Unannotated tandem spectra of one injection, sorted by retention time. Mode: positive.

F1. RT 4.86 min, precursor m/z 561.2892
mz:123.0800 ab:68
mz:136.0860 ab:84
mz:141.0989 ab:80
mz:151.1081 ab:68
mz:157.0898 ab:70
mz:159.1171 ab:81
mz:165.0545 ab:89
mz:175.1523 ab:73
mz:181.0552 ab:68
mz:213.1141 ab:89
mz:217.1420 ab:63
mz:218.1568 ab:67
mz:219.0592 ab:88
mz:227.1328 ab:96
mz:237.1271 ab:64
mz:243.2148 ab:100
mz:272.0590 ab:88
mz:293.1974 ab:73
mz:311.1304 ab:65
mz:311.2321 ab:67
mz:329.1700 ab:69
mz:332.0726 ab:64
mz:339.1853 ab:64
mz:339.2110 ab:64
mz:343.2063 ab:64
mz:359.6626 ab:72
mz:373.1957 ab:78
mz:376.1187 ab:89
mz:399.1802 ab:78
mz:401.2340 ab:75
mz:417.2392 ab:70
mz:419.2517 ab:65
mz:447.2894 ab:80
mz:477.2673 ab:69
mz:481.7511 ab:64
mz:527.3375 ab:79

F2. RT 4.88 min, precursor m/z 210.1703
mz:84.0827 ab:30
mz:95.0462 ab:23
mz:100.1004 ab:100
mz:119.0879 ab:37
mz:133.0834 ab:33
mz:138.1275 ab:25
mz:139.1340 ab:20
mz:149.0573 ab:61
mz:151.0427 ab:30
mz:165.1355 ab:50
mz:175.1006 ab:37
mz:190.0698 ab:11
mz:191.1017 ab:26
mz:194.1090 ab:23
mz:195.1185 ab:30
mz:196.1278 ab:10
mz:198.0927 ab:30

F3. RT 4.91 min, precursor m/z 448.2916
mz:93.0682 ab:21
mz:101.0575 ab:32
mz:109.1006 ab:20
mz:131.0661 ab:21
mz:133.0635 ab:62
mz:133.9242 ab:26
mz:137.0992 ab:21
mz:153.0918 ab:23
mz:174.0726 ab:21
mz:184.0854 ab:24
mz:184.9982 ab:23
mz:187.1311 ab:22
mz:209.1208 ab:28
mz:219.1595 ab:21
mz:227.1267 ab:100
mz:229.0753 ab:26
mz:231.1320 ab:22
mz:243.1345 ab:21
mz:243.1579 ab:21
mz:245.1350 ab:59
mz:251.1253 ab:20
mz:255.1834 ab:23
mz:263.1651 ab:19
mz:279.1349 ab:26
mz:289.1847 ab:20
mz:333.2441 ab:20
mz:337.1823 ab:26
mz:368.2265 ab:21
mz:400.1627 ab:28
mz:412.2398 ab:22
mz:413.2481 ab:33
mz:414.2479 ab:22
mz:415.2220 ab:20
mz:429.1849 ab:41
mz:431.2802 ab:33
mz:439.2100 ab:23

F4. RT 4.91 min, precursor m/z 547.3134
mz:111.0789 ab:35
mz:115.9566 ab:37
mz:123.0427 ab:36
mz:125.0929 ab:38
mz:143.0710 ab:60
mz:151.0790 ab:40
mz:167.1402 ab:35
mz:175.0813 ab:40
mz:180.1178 ab:41
mz:186.0759 ab:37
mz:189.1100 ab:43
mz:199.1294 ab:38
mz:203.1216 ab:41
mz:213.1134 ab:61
mz:217.1130 ab:37
mz:227.1290 ab:100
mz:243.1562 ab:45
mz:273.1490 ab:57
mz:293.0446 ab:39
mz:312.3383 ab:39
mz:341.1971 ab:36
mz:356.2071 ab:63
mz:359.1992 ab:62
mz:370.2299 ab:68
mz:371.2501 ab:39
mz:387.2273 ab:54
mz:401.2175 ab:51
mz:405.2705 ab:36
mz:445.2216 ab:36
mz:457.2354 ab:46
mz:493.1280 ab:38
mz:516.3420 ab:44
mz:525.9905 ab:37
mz:529.2992 ab:66
mz:545.2722 ab:37
mz:547.3170 ab:60

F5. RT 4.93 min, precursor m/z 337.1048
mz:137.0992 ab:46
mz:141.0896 ab:53
mz:147.1150 ab:46
mz:151.0765 ab:49
mz:155.1401 ab:58
mz:163.0761 ab:96
mz:177.1207 ab:51
mz:194.1977 ab:23
mz:204.8136 ab:16
mz:207.0617 ab:41
mz:209.1236 ab:34
mz:225.0969 ab:29
mz:245.0725 ab:39
mz:246.9059 ab:21
mz:250.0552 ab:19
mz:260.1102 ab:32
mz:273.1949 ab:70
mz:275.0942 ab:38
mz:285.1017 ab:38
mz:292.1570 ab:53
mz:296.1051 ab:73
mz:301.2034 ab:30
mz:306.1226 ab:52
mz:312.1344 ab:34
mz:318.1798 ab:78
mz:318.2224 ab:43
mz:337.1000 ab:100

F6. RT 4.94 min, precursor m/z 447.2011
mz:99.0432 ab:41
mz:109.1015 ab:58
mz:121.0638 ab:63
mz:133.0651 ab:54
mz:135.1162 ab:42
mz:140.1419 ab:47
mz:142.0902 ab:44
mz:155.1055 ab:62
mz:174.0728 ab:100
mz:184.0718 ab:50
mz:190.0918 ab:61
mz:201.0444 ab:50
mz:219.1006 ab:42
mz:232.1273 ab:47
mz:237.1548 ab:35
mz:245.1410 ab:59
mz:245.9260 ab:37
mz:252.0712 ab:54
mz:253.0759 ab:39
mz:262.2563 ab:40
mz:280.1255 ab:62
mz:307.1879 ab:34
mz:333.0953 ab:56
mz:333.1714 ab:52
mz:339.6544 ab:37
mz:353.1701 ab:61
mz:378.2231 ab:60
mz:387.1716 ab:47
mz:393.2703 ab:61
mz:409.2612 ab:44
mz:413.2534 ab:92
mz:414.2725 ab:45
mz:427.2395 ab:42
mz:432.2467 ab:49
mz:443.2563 ab:40
mz:445.2298 ab:47

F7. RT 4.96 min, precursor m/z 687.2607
mz:166.0752 ab:10
mz:167.1102 ab:22
mz:171.0955 ab:10
mz:189.1118 ab:10
mz:210.1050 ab:12
mz:228.0623 ab:10
mz:241.0958 ab:12
mz:265.1391 ab:10
mz:269.1649 ab:15
mz:276.1601 ab:11
mz:283.1447 ab:13
mz:311.1748 ab:11
mz:313.7203 ab:11
mz:323.2744 ab:13
mz:325.1644 ab:10
mz:339.1892 ab:10
mz:349.1244 ab:12
mz:369.2416 ab:14
mz:385.1791 ab:17
mz:387.2224 ab:14
mz:395.2438 ab:18
mz:409.2391 ab:12
mz:414.1469 ab:11
mz:464.2803 ab:10
mz:468.1865 ab:12
mz:469.2410 ab:11
mz:492.2363 ab:11
mz:513.3466 ab:10
mz:516.1340 ab:12
mz:527.2357 ab:11
mz:623.3752 ab:14
mz:629.4005 ab:11
mz:673.3965 ab:13
mz:684.2818 ab:11
mz:685.3657 ab:15
mz:687.2641 ab:100

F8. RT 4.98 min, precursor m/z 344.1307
mz:87.0804 ab:11
mz:99.0431 ab:10
mz:127.0731 ab:10
mz:137.1341 ab:10
mz:143.1110 ab:16
mz:155.0706 ab:39
mz:156.0763 ab:12
mz:163.0735 ab:25
mz:164.0753 ab:10
mz:173.0880 ab:9
mz:181.0424 ab:12
mz:213.1213 ab:10
mz:229.1565 ab:9
mz:232.0879 ab:10
mz:236.0845 ab:11
mz:245.1441 ab:9
mz:251.0773 ab:26
mz:252.0876 ab:9
mz:253.0695 ab:10
mz:255.0468 ab:9
mz:255.0786 ab:12
mz:257.0630 ab:10
mz:257.1369 ab:11
mz:261.1307 ab:10
mz:267.0622 ab:10
mz:273.0561 ab:9
mz:274.0664 ab:10
mz:281.2112 ab:11
mz:285.0883 ab:9
mz:289.1676 ab:10
mz:291.0791 ab:9
mz:291.1859 ab:10
mz:302.0232 ab:15
mz:306.1504 ab:10
mz:322.1103 ab:15
mz:344.1301 ab:100

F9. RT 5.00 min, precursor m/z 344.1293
mz:99.0391 ab:54
mz:105.0369 ab:36
mz:111.1124 ab:55
mz:133.1017 ab:64
mz:135.0791 ab:56
mz:137.0525 ab:56
mz:141.0895 ab:46
mz:151.0080 ab:70
mz:151.0740 ab:43
mz:155.0750 ab:61
mz:169.0112 ab:70
mz:181.0740 ab:65
mz:183.0563 ab:54
mz:186.0026 ab:42
mz:200.0224 ab:59
mz:200.9879 ab:36
mz:206.2071 ab:42
mz:230.1536 ab:47
mz:235.1354 ab:42
mz:235.1964 ab:42
mz:245.0693 ab:61
mz:245.1035 ab:58
mz:251.0778 ab:60
mz:254.1363 ab:78
mz:267.1920 ab:46
mz:273.7899 ab:100
mz:278.9952 ab:62
mz:280.1054 ab:68
mz:289.0864 ab:57
mz:291.1960 ab:49
mz:302.6783 ab:50
mz:319.0881 ab:69
mz:322.1173 ab:62
mz:323.1242 ab:62
mz:327.3835 ab:36
mz:328.7518 ab:52

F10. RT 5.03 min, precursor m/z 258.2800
mz:109.0973 ab:25
mz:149.0963 ab:18
mz:169.0473 ab:24
mz:176.9698 ab:23
mz:211.2013 ab:20
mz:222.0144 ab:32
mz:246.0941 ab:26
mz:258.2772 ab:100

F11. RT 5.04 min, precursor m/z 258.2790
mz:100.0945 ab:9
mz:113.0572 ab:12
mz:123.1199 ab:9
mz:125.0931 ab:9
mz:126.1627 ab:10
mz:140.9031 ab:12
mz:141.8534 ab:5
mz:148.0908 ab:3
mz:182.9865 ab:13
mz:189.1091 ab:6
mz:191.0991 ab:6
mz:196.1808 ab:9
mz:202.0887 ab:11
mz:211.2078 ab:9
mz:218.1864 ab:8
mz:221.1860 ab:11
mz:223.2011 ab:5
mz:225.1447 ab:7
mz:236.9958 ab:9
mz:239.2075 ab:13
mz:240.2047 ab:11
mz:258.2776 ab:100

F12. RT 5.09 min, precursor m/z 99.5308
mz:79.0163 ab:100
mz:88.0226 ab:89
mz:97.0276 ab:95
mz:97.9934 ab:88

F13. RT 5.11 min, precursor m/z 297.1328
mz:81.0713 ab:19
mz:93.0681 ab:19
mz:101.0595 ab:25
mz:105.0654 ab:27
mz:123.0757 ab:5
mz:125.0886 ab:25
mz:128.1195 ab:21
mz:133.0640 ab:100
mz:134.0645 ab:51
mz:151.1107 ab:23
mz:176.1062 ab:13
mz:205.1523 ab:10
mz:217.1920 ab:20
mz:224.1077 ab:22
mz:234.0941 ab:5
mz:240.2292 ab:21
mz:241.1946 ab:13
mz:252.2542 ab:28
mz:259.2068 ab:29
mz:261.1917 ab:19
mz:263.1263 ab:26
mz:263.1940 ab:24
mz:267.1921 ab:22
mz:275.1436 ab:16
mz:278.2155 ab:18
mz:279.1248 ab:31
mz:279.2314 ab:59
mz:280.1920 ab:17
mz:284.1324 ab:24
mz:297.1332 ab:31

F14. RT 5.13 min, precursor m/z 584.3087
mz:95.0850 ab:70
mz:97.1000 ab:68
mz:109.1056 ab:55
mz:125.1064 ab:65
mz:183.1021 ab:56
mz:189.1118 ab:52
mz:191.1100 ab:53
mz:199.1265 ab:79
mz:211.0937 ab:100
mz:213.1081 ab:54
mz:227.0517 ab:62
mz:227.1176 ab:61
mz:241.0341 ab:69
mz:245.1316 ab:55
mz:261.1436 ab:60
mz:267.1563 ab:51
mz:281.0879 ab:53
mz:301.1688 ab:61
mz:356.2252 ab:63
mz:373.2406 ab:64
mz:379.2096 ab:53
mz:396.2152 ab:62
mz:399.2100 ab:54
mz:414.2602 ab:53
mz:437.2247 ab:68
mz:471.1377 ab:58
mz:513.3016 ab:58
mz:523.3492 ab:52
mz:527.2174 ab:57
mz:531.4115 ab:55
mz:546.7863 ab:65
mz:565.2943 ab:62
mz:569.2863 ab:52
mz:581.3434 ab:66
mz:582.3015 ab:70
mz:584.3003 ab:79

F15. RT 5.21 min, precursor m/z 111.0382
mz:87.0067 ab:86
mz:88.0235 ab:62
mz:91.0273 ab:81
mz:97.0256 ab:89
mz:102.0322 ab:100

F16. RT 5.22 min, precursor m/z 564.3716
mz:119.0750 ab:62
mz:124.0813 ab:59
mz:137.0945 ab:100
mz:137.8381 ab:58
mz:145.1013 ab:73
mz:157.0850 ab:63
mz:165.0930 ab:57
mz:165.1313 ab:88
mz:184.0746 ab:58
mz:189.1255 ab:61
mz:189.1611 ab:71
mz:199.1603 ab:80
mz:211.1293 ab:67
mz:213.1040 ab:56
mz:223.1565 ab:56
mz:229.1325 ab:61
mz:231.1350 ab:63
mz:267.1630 ab:73
mz:337.2626 ab:62
mz:359.2409 ab:61
mz:363.1400 ab:61
mz:372.1738 ab:81
mz:387.2435 ab:72
mz:403.2280 ab:69
mz:407.1737 ab:57
mz:408.3499 ab:69
mz:441.2329 ab:62
mz:447.2709 ab:58
mz:507.2932 ab:71
mz:508.3459 ab:76
mz:509.9833 ab:69
mz:516.4911 ab:57
mz:528.3275 ab:63
mz:543.7321 ab:56
mz:545.2891 ab:61
mz:545.3325 ab:59

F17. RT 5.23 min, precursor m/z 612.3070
mz:161.0667 ab:62
mz:210.0878 ab:68
mz:215.0907 ab:61
mz:229.0723 ab:46
mz:250.1591 ab:61
mz:261.1308 ab:50
mz:273.1720 ab:53
mz:277.0960 ab:55
mz:325.0822 ab:45
mz:333.2151 ab:57
mz:334.1775 ab:59
mz:353.2225 ab:75
mz:369.2151 ab:50
mz:393.2113 ab:52
mz:396.1259 ab:50
mz:399.2261 ab:52
mz:401.0593 ab:50
mz:406.2716 ab:53
mz:411.2313 ab:45
mz:424.1953 ab:53
mz:433.2476 ab:55
mz:437.2195 ab:79
mz:455.2481 ab:51
mz:470.1158 ab:52
mz:489.2640 ab:56
mz:515.3397 ab:88
mz:521.1824 ab:46
mz:538.3312 ab:53
mz:559.3205 ab:54
mz:559.3513 ab:51
mz:576.2692 ab:46
mz:583.3010 ab:48
mz:594.3187 ab:48
mz:610.3458 ab:51
mz:610.3915 ab:61
mz:612.3086 ab:100

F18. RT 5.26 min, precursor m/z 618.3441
mz:75.8855 ab:51
mz:141.0873 ab:34
mz:153.0844 ab:37
mz:171.1033 ab:43
mz:179.1133 ab:39
mz:213.1069 ab:74
mz:217.1629 ab:39
mz:227.1237 ab:100
mz:228.1302 ab:39
mz:229.1356 ab:81
mz:233.0795 ab:53
mz:245.1422 ab:59
mz:258.1486 ab:39
mz:282.1523 ab:34
mz:290.1625 ab:37
mz:323.0888 ab:37
mz:323.1246 ab:40
mz:350.2176 ab:42
mz:358.1604 ab:37
mz:393.3099 ab:37
mz:397.2290 ab:68
mz:398.2139 ab:33
mz:399.2301 ab:52
mz:402.2029 ab:33
mz:403.0246 ab:33
mz:413.2169 ab:61
mz:414.2183 ab:43
mz:415.2289 ab:59
mz:441.2665 ab:39
mz:480.2650 ab:35
mz:531.2149 ab:45
mz:583.3157 ab:54
mz:584.3070 ab:57
mz:615.4299 ab:36
mz:616.3032 ab:33
mz:618.3511 ab:84

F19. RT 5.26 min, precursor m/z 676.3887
mz:121.1066 ab:73
mz:127.1113 ab:58
mz:143.1039 ab:65
mz:175.1105 ab:60
mz:191.1074 ab:59
mz:193.1962 ab:59
mz:204.1088 ab:51
mz:209.1161 ab:59
mz:221.1387 ab:59
mz:225.1567 ab:56
mz:227.1448 ab:54
mz:231.1774 ab:56
mz:232.1729 ab:57
mz:257.1530 ab:100
mz:258.0815 ab:51
mz:273.1721 ab:51
mz:291.1590 ab:53
mz:330.3003 ab:59
mz:356.2292 ab:52
mz:431.3051 ab:56
mz:451.3416 ab:55
mz:469.1854 ab:55
mz:492.7176 ab:61
mz:499.2657 ab:54
mz:552.2672 ab:71
mz:575.7063 ab:63
mz:626.6660 ab:65
mz:639.2646 ab:73
mz:640.4313 ab:54
mz:641.3392 ab:91
mz:641.4580 ab:64
mz:657.4198 ab:74
mz:658.4422 ab:63
mz:660.4474 ab:60
mz:673.3781 ab:54
mz:674.4582 ab:64

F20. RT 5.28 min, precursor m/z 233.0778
mz:133.0628 ab:28
mz:149.1256 ab:22
mz:151.1694 ab:16
mz:155.0703 ab:29
mz:163.0685 ab:22
mz:174.1017 ab:30
mz:199.1013 ab:29
mz:211.1091 ab:29
mz:217.1100 ab:22
mz:217.1950 ab:12
mz:221.1032 ab:26
mz:222.1064 ab:26
mz:233.0814 ab:100

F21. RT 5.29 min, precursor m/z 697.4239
mz:95.0482 ab:36
mz:121.0988 ab:31
mz:122.0809 ab:34
mz:137.1341 ab:32
mz:159.0069 ab:32
mz:163.1091 ab:37
mz:187.1078 ab:35
mz:205.1224 ab:36
mz:223.1416 ab:31
mz:233.0854 ab:31
mz:239.1213 ab:31
mz:243.1902 ab:48
mz:250.1150 ab:32
mz:271.0993 ab:34
mz:273.1490 ab:31
mz:285.1085 ab:40
mz:291.1317 ab:40
mz:293.1364 ab:31
mz:309.1772 ab:33
mz:327.1931 ab:32
mz:338.2747 ab:41
mz:368.2264 ab:37
mz:373.1908 ab:43
mz:390.2838 ab:40
mz:414.2887 ab:31
mz:428.2716 ab:41
mz:453.2210 ab:38
mz:479.1937 ab:45
mz:539.1571 ab:34
mz:541.6943 ab:33
mz:620.1980 ab:34
mz:633.3820 ab:36
mz:643.3422 ab:40
mz:682.4009 ab:34
mz:695.4229 ab:40
mz:697.4252 ab:100

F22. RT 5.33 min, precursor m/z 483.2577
mz:119.0850 ab:26
mz:137.0271 ab:13
mz:139.1084 ab:16
mz:163.1091 ab:14
mz:189.1091 ab:23
mz:213.0546 ab:18
mz:239.1280 ab:18
mz:244.9512 ab:13
mz:262.8008 ab:14
mz:263.8169 ab:13
mz:266.1418 ab:16
mz:267.1225 ab:25
mz:284.1191 ab:25
mz:287.2407 ab:17
mz:295.1516 ab:14
mz:295.1910 ab:27
mz:296.1975 ab:17
mz:305.1391 ab:16
mz:308.2376 ab:17
mz:338.2089 ab:15
mz:347.1957 ab:15
mz:390.2485 ab:18
mz:391.7856 ab:15
mz:397.2465 ab:19
mz:398.0472 ab:17
mz:412.3367 ab:15
mz:423.0709 ab:13
mz:425.2942 ab:15
mz:444.1190 ab:13
mz:446.1448 ab:16
mz:446.2162 ab:15
mz:457.1036 ab:13
mz:472.6970 ab:13
mz:480.2257 ab:17
mz:481.2768 ab:21
mz:483.2589 ab:100

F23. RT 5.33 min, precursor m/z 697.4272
mz:127.0798 ab:11
mz:133.1018 ab:9
mz:135.0839 ab:9
mz:175.1157 ab:9
mz:177.0943 ab:9
mz:189.1529 ab:10
mz:209.1133 ab:11
mz:215.0674 ab:9
mz:252.1975 ab:9
mz:253.1803 ab:9
mz:288.9210 ab:12
mz:293.1501 ab:13
mz:309.2087 ab:10
mz:347.1587 ab:9
mz:357.2241 ab:9
mz:385.1911 ab:9
mz:386.1984 ab:12
mz:387.1835 ab:10
mz:415.1997 ab:9
mz:416.2252 ab:9
mz:425.3146 ab:10
mz:432.2881 ab:10
mz:437.1953 ab:10
mz:440.2605 ab:12
mz:477.2549 ab:9
mz:483.1971 ab:10
mz:495.3068 ab:10
mz:534.4958 ab:14
mz:546.4752 ab:9
mz:564.6884 ab:10
mz:601.3960 ab:9
mz:611.3088 ab:10
mz:613.2518 ab:11
mz:633.1671 ab:10
mz:676.3696 ab:24
mz:697.4288 ab:100

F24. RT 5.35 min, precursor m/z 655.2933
mz:99.0827 ab:14
mz:143.1063 ab:12
mz:161.0868 ab:13
mz:181.1196 ab:10
mz:183.1049 ab:11
mz:199.0817 ab:11
mz:211.1467 ab:13
mz:213.0459 ab:11
mz:227.1597 ab:10
mz:243.1344 ab:12
mz:284.9608 ab:10
mz:287.1564 ab:10
mz:291.0843 ab:9
mz:308.1189 ab:12
mz:309.0653 ab:10
mz:313.2594 ab:10
mz:341.2575 ab:9
mz:349.2286 ab:14
mz:351.2227 ab:10
mz:365.2303 ab:9
mz:385.0662 ab:11
mz:423.2047 ab:10
mz:437.1943 ab:11
mz:438.1989 ab:10
mz:439.2095 ab:12
mz:467.2194 ab:10
mz:498.2977 ab:11
mz:510.2257 ab:10
mz:514.2751 ab:10
mz:580.3135 ab:10
mz:595.3610 ab:11
mz:619.3468 ab:10
mz:631.3375 ab:11
mz:639.3499 ab:10
mz:653.3520 ab:41
mz:655.2922 ab:100

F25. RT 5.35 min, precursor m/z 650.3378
mz:99.0432 ab:29
mz:115.0401 ab:21
mz:153.0893 ab:23
mz:167.0400 ab:28
mz:169.1173 ab:27
mz:172.1034 ab:23
mz:174.0833 ab:44
mz:191.1063 ab:23
mz:209.1208 ab:27
mz:210.1195 ab:26
mz:227.1207 ab:42
mz:246.1454 ab:31
mz:249.1005 ab:26
mz:261.1308 ab:47
mz:319.1168 ab:23
mz:325.1825 ab:25
mz:343.1367 ab:26
mz:350.1989 ab:23
mz:379.2485 ab:23
mz:398.2138 ab:23
mz:411.2031 ab:23
mz:425.1834 ab:45
mz:437.1942 ab:100
mz:438.2083 ab:30
mz:461.2186 ab:29
mz:477.2765 ab:21
mz:477.3156 ab:26
mz:589.2890 ab:42
mz:598.3285 ab:27
mz:607.3437 ab:27
mz:617.3002 ab:25
mz:625.3477 ab:24
mz:630.3139 ab:25
mz:631.3674 ab:43
mz:633.3176 ab:40
mz:647.4086 ab:25

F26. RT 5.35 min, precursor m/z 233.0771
mz:133.0674 ab:26
mz:142.0476 ab:56
mz:169.0294 ab:30
mz:173.0759 ab:46
mz:173.1116 ab:36
mz:174.0702 ab:41
mz:182.0707 ab:32
mz:186.1139 ab:32
mz:217.1055 ab:96
mz:233.0807 ab:100

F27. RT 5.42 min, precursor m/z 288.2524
mz:77.0625 ab:43
mz:95.0482 ab:28
mz:106.0848 ab:42
mz:109.0995 ab:42
mz:159.0521 ab:15
mz:165.1620 ab:37
mz:170.0623 ab:15
mz:173.1352 ab:46
mz:194.9854 ab:48
mz:195.1186 ab:39
mz:202.9007 ab:25
mz:211.2016 ab:50
mz:223.9888 ab:45
mz:230.1332 ab:40
mz:231.0746 ab:49
mz:237.1886 ab:52
mz:253.2183 ab:36
mz:255.1962 ab:39
mz:261.9571 ab:18
mz:264.0721 ab:29
mz:267.2020 ab:44
mz:270.2458 ab:38
mz:271.2315 ab:39
mz:271.2566 ab:25
mz:273.1556 ab:50
mz:286.3183 ab:39
mz:288.2496 ab:100

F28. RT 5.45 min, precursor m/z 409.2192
mz:85.0279 ab:31
mz:101.0536 ab:32
mz:106.8932 ab:30
mz:121.1012 ab:38
mz:122.0810 ab:23
mz:141.0992 ab:21
mz:157.0204 ab:27
mz:165.1289 ab:28
mz:167.1070 ab:22
mz:175.0318 ab:20
mz:176.1170 ab:18
mz:221.1478 ab:22
mz:227.1330 ab:27
mz:262.0443 ab:20
mz:263.1589 ab:19
mz:265.1493 ab:18
mz:267.1568 ab:28
mz:270.0729 ab:20
mz:276.2333 ab:20
mz:285.0854 ab:23
mz:296.1603 ab:29
mz:299.2542 ab:25
mz:305.2055 ab:16
mz:314.1753 ab:21
mz:323.2487 ab:28
mz:332.2219 ab:25
mz:340.2781 ab:25
mz:369.1583 ab:19
mz:375.2141 ab:25
mz:391.1921 ab:24
mz:393.2551 ab:19
mz:394.7270 ab:18
mz:399.1670 ab:23
mz:407.2095 ab:30
mz:407.2879 ab:28
mz:409.2195 ab:100

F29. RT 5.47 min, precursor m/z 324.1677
mz:107.0473 ab:100
mz:117.0769 ab:60
mz:124.0504 ab:46
mz:125.0243 ab:42
mz:133.0675 ab:70
mz:141.1204 ab:51
mz:151.0749 ab:51
mz:160.0868 ab:45
mz:161.0592 ab:50
mz:167.0838 ab:66
mz:169.0993 ab:73
mz:172.0853 ab:36
mz:176.0863 ab:69
mz:177.0892 ab:49
mz:183.0781 ab:36
mz:187.0699 ab:53
mz:188.0828 ab:48
mz:191.1048 ab:54
mz:197.0935 ab:50
mz:199.1093 ab:45
mz:201.0869 ab:42
mz:203.1096 ab:54
mz:215.1084 ab:37
mz:216.1038 ab:37
mz:228.0656 ab:41
mz:230.1238 ab:56
mz:243.0912 ab:36
mz:247.1217 ab:67
mz:254.0797 ab:40
mz:281.1149 ab:40
mz:282.1157 ab:42
mz:289.2525 ab:40
mz:306.1542 ab:43
mz:307.1324 ab:37
mz:322.2073 ab:38
mz:324.1684 ab:84

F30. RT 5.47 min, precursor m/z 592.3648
mz:85.0646 ab:44
mz:101.0956 ab:39
mz:135.0817 ab:58
mz:137.0661 ab:44
mz:159.1099 ab:46
mz:164.0730 ab:37
mz:165.1289 ab:43
mz:171.1001 ab:39
mz:173.0804 ab:41
mz:185.1282 ab:39
mz:195.0354 ab:42
mz:195.1326 ab:39
mz:213.1070 ab:38
mz:217.1044 ab:40
mz:223.1300 ab:42
mz:224.0836 ab:39
mz:227.1313 ab:38
mz:233.1251 ab:46
mz:241.1270 ab:38
mz:242.1437 ab:41
mz:245.1408 ab:43
mz:247.0655 ab:71
mz:325.1362 ab:40
mz:349.1833 ab:39
mz:351.1373 ab:46
mz:369.1734 ab:39
mz:375.2409 ab:45
mz:387.2423 ab:83
mz:400.2320 ab:41
mz:413.2539 ab:46
mz:418.2925 ab:46
mz:433.2728 ab:39
mz:474.2633 ab:43
mz:533.2515 ab:41
mz:557.3267 ab:100
mz:572.3202 ab:38

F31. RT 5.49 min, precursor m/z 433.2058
mz:105.0676 ab:28
mz:119.0826 ab:31
mz:133.0629 ab:32
mz:135.0031 ab:37
mz:135.0770 ab:36
mz:141.0873 ab:35
mz:149.0941 ab:29
mz:154.0946 ab:29
mz:155.0670 ab:65
mz:157.1025 ab:40
mz:161.0894 ab:43
mz:161.1348 ab:31
mz:173.0789 ab:100
mz:177.0811 ab:35
mz:177.1261 ab:30
mz:191.1019 ab:35
mz:192.1366 ab:27
mz:195.0909 ab:36
mz:199.1491 ab:27
mz:215.1024 ab:27
mz:236.1183 ab:38
mz:243.1655 ab:33
mz:245.1536 ab:35
mz:261.1213 ab:30
mz:287.1902 ab:38
mz:300.1591 ab:30
mz:354.0863 ab:36
mz:370.1747 ab:32
mz:383.7645 ab:50
mz:386.2024 ab:28
mz:389.1655 ab:36
mz:397.1832 ab:30
mz:414.1716 ab:33
mz:417.2683 ab:31
mz:424.1973 ab:37
mz:424.6971 ab:46

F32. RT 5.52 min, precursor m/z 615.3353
mz:95.0870 ab:56
mz:115.0828 ab:47
mz:143.1040 ab:60
mz:150.1057 ab:57
mz:151.1071 ab:54
mz:190.1331 ab:59
mz:197.0395 ab:63
mz:204.1458 ab:51
mz:226.9501 ab:47
mz:243.1718 ab:48
mz:252.1629 ab:52
mz:283.0881 ab:48
mz:298.1992 ab:63
mz:299.1474 ab:54
mz:303.1561 ab:51
mz:306.1333 ab:47
mz:309.2310 ab:62
mz:313.3862 ab:58
mz:355.2469 ab:51
mz:355.2769 ab:49
mz:370.2665 ab:50
mz:401.2095 ab:50
mz:405.2067 ab:69
mz:413.2578 ab:49
mz:415.2161 ab:55
mz:423.2265 ab:100
mz:429.2680 ab:51
mz:431.2680 ab:79
mz:470.2497 ab:61
mz:519.2963 ab:59
mz:583.3876 ab:57
mz:595.3953 ab:52
mz:597.3283 ab:56
mz:612.2827 ab:55
mz:612.3425 ab:72
mz:612.4056 ab:48

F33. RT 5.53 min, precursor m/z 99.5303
mz:88.0216 ab:53
mz:97.0272 ab:46
mz:99.5298 ab:100

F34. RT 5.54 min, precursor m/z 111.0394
mz:87.0044 ab:62
mz:88.0216 ab:76
mz:96.0072 ab:77
mz:99.0116 ab:100

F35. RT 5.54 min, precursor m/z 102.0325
mz:79.0154 ab:30
mz:84.9564 ab:25
mz:88.0223 ab:100
mz:88.0869 ab:21
mz:88.1037 ab:48
mz:97.0271 ab:77
mz:97.8833 ab:7
mz:98.0742 ab:7

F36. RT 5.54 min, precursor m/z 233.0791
mz:107.0884 ab:39
mz:155.0635 ab:22
mz:166.0728 ab:39
mz:171.1035 ab:33
mz:185.2228 ab:25
mz:193.1161 ab:35
mz:199.0229 ab:31
mz:217.1067 ab:40
mz:217.1453 ab:42
mz:218.1014 ab:46
mz:233.0803 ab:100

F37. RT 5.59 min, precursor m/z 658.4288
mz:80.0579 ab:9
mz:99.0452 ab:11
mz:109.0974 ab:9
mz:149.0626 ab:11
mz:153.0918 ab:9
mz:154.0995 ab:9
mz:159.1148 ab:10
mz:169.8239 ab:9
mz:187.1106 ab:10
mz:199.1463 ab:9
mz:205.1553 ab:9
mz:211.1352 ab:11
mz:235.1540 ab:9
mz:242.2426 ab:10
mz:253.1583 ab:10
mz:264.1723 ab:9
mz:278.2858 ab:28
mz:280.0958 ab:10
mz:304.1261 ab:10
mz:308.2948 ab:58
mz:309.2984 ab:19
mz:326.3035 ab:33
mz:334.1389 ab:12
mz:339.1017 ab:15
mz:340.1110 ab:9
mz:341.6875 ab:13
mz:344.3167 ab:100
mz:345.3186 ab:14
mz:368.9289 ab:10
mz:467.3142 ab:9
mz:470.0633 ab:10
mz:503.2449 ab:10
mz:513.6670 ab:9
mz:609.3298 ab:9
mz:619.2285 ab:12
mz:656.3973 ab:10

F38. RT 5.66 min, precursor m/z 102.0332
mz:79.0168 ab:100
mz:88.0223 ab:69
mz:97.0275 ab:38

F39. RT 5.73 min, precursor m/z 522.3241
mz:106.0488 ab:75
mz:125.0954 ab:62
mz:127.1113 ab:76
mz:141.1298 ab:84
mz:144.8932 ab:62
mz:149.0553 ab:62
mz:155.1105 ab:80
mz:159.0421 ab:62
mz:163.1473 ab:81
mz:189.1120 ab:67
mz:198.1181 ab:80
mz:201.1263 ab:65
mz:203.1018 ab:72
mz:209.1483 ab:63
mz:261.0764 ab:71
mz:265.1037 ab:57
mz:291.1896 ab:63
mz:295.1995 ab:70
mz:329.2102 ab:90
mz:333.2123 ab:67
mz:339.2225 ab:54
mz:360.2764 ab:100
mz:360.3308 ab:80
mz:361.2296 ab:80
mz:401.2745 ab:66
mz:405.2271 ab:86
mz:412.2440 ab:73
mz:420.1932 ab:67
mz:454.3242 ab:66
mz:461.0609 ab:76
mz:487.3050 ab:65
mz:499.1015 ab:80
mz:502.3444 ab:66
mz:506.3223 ab:62
mz:515.2452 ab:56
mz:520.4103 ab:63

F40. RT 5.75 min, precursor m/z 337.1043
mz:99.0828 ab:18
mz:127.9396 ab:13
mz:176.0693 ab:19
mz:179.1000 ab:23
mz:187.1106 ab:21
mz:205.1610 ab:24
mz:210.2262 ab:14
mz:220.1082 ab:21
mz:227.1267 ab:22
mz:232.0820 ab:25
mz:236.1213 ab:25
mz:239.2352 ab:11
mz:261.1887 ab:14
mz:278.1262 ab:22
mz:278.7199 ab:12
mz:291.2675 ab:20
mz:311.0747 ab:18
mz:335.1875 ab:17
mz:335.2160 ab:16
mz:335.3014 ab:21
mz:335.3305 ab:21
mz:337.1051 ab:100

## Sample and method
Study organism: Homo sapiens
Mass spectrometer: maXis
Preparation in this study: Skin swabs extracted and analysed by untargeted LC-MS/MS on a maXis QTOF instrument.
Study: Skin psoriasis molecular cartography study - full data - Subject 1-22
